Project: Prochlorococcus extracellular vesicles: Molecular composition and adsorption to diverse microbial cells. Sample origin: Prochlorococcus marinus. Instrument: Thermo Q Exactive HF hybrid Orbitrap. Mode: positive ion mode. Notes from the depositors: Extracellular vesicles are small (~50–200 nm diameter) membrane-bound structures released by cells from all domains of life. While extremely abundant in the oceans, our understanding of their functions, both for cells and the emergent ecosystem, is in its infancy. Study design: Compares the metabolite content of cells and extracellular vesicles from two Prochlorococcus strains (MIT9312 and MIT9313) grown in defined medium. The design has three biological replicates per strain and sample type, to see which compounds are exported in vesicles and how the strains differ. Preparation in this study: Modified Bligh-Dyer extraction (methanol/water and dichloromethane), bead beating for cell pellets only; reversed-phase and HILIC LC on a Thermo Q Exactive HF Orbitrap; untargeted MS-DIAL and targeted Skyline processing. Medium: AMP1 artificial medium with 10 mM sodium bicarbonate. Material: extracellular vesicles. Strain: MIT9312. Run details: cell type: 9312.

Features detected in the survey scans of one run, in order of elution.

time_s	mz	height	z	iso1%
1492	130.098	8.8e4	-	-
1492	269.011	7.8e4	-	-
1492	169.046	6.9e4	-	-
1492	496.804	6.3e4	-	-
1492	420.809	5.5e4	-	-
1492	223.987	5.1e4	-	-
1492	84.045	4.9e4	-	-
1492	241.953	4.4e4	-	-
1493	221.017	2.2e5	-	-
1493	313.000	1.8e5	1	26
1493	127.062	1.7e5	-	-
1493	260.997	1.6e5	1	28
1493	157.028	1.4e5	-	-
1493	194.059	1.2e5	-	-
1493	258.977	7.5e4	-	-
1493	181.170	7.4e4	-	-
1493	302.981	6.6e4	-	-
1493	518.786	5.3e4	-	-
1493	113.082	5.3e4	-	-
1493	282.973	4.8e4	-	-
1493	202.973	4.8e4	-	-
1493	227.018	4.5e4	-	-
1493	195.032	4.4e4	-	-
1494	244.997	1.1e5	-	-
1494	138.027	6.8e4	-	-
1494	203.970	5.8e4	-	-
1494	189.062	5.8e4	-	-
1494	100.025	4.6e4	-	-
1494	257.930	4.3e4	-	-
1495	182.078	6.3e5	1	12
1495	300.984	4.8e5	-	-
1495	197.008	4.4e5	-	-
1495	205.004	3.8e5	-	-
1495	199.041	3.8e5	1	22
1495	124.044	3.0e5	-	-
1495	112.051	2.4e5	-	-
1495	86.072	1.8e5	-	-
1495	136.062	1.8e5	-	-
1495	325.903	1.6e5	-	-
1495	183.029	1.2e5	-	-
1495	319.895	1.1e5	-	-
1495	130.061	1.1e5	-	-
1495	316.961	1.0e5	-	-
1495	276.975	9.0e4	-	-
1495	85.051	8.7e4	-	-
1495	382.852	7.8e4	-	-
1495	399.869	7.0e4	-	-
1495	196.017	6.9e4	-	-
1495	502.810	6.1e4	-	-
1495	384.953	5.3e4	-	-
1495	284.988	5.1e4	-	-
1495	153.066	4.4e4	-	-
1496	218.984	4.7e5	-	-
1496	260.011	3.8e5	-	-
1496	303.921	3.0e5	-	-
1496	179.054	2.9e5	-	-
1496	322.965	2.9e5	1	13
1496	379.916	1.9e5	1	18
1496	259.963	1.5e5	-	-
1496	401.898	1.5e5	-	-
1496	357.934	1.5e5	-	-
1496	154.990	1.1e5	-	-
1496	383.894	9.2e4	-	-
1496	458.847	8.5e4	-	-
1496	302.887	7.5e4	-	-
1496	384.928	7.2e4	-	-
1496	360.884	7.1e4	-	-
1496	281.939	7.1e4	-	-
1496	262.044	6.6e4	-	-
1496	127.098	6.1e4	-	-
1496	362.946	5.7e4	-	-
1496	417.873	5.6e4	-	-
1496	186.961	5.5e4	-	-
1496	395.892	5.4e4	-	-
1496	528.354	5.3e4	-	-
1496	226.022	5.1e4	-	-
1496	303.953	5.0e4	-	-
1496	464.894	4.7e4	-	-
1496	442.912	4.7e4	-	-
1496	360.912	4.7e4	-	-
1496	474.823	4.4e4	-	-
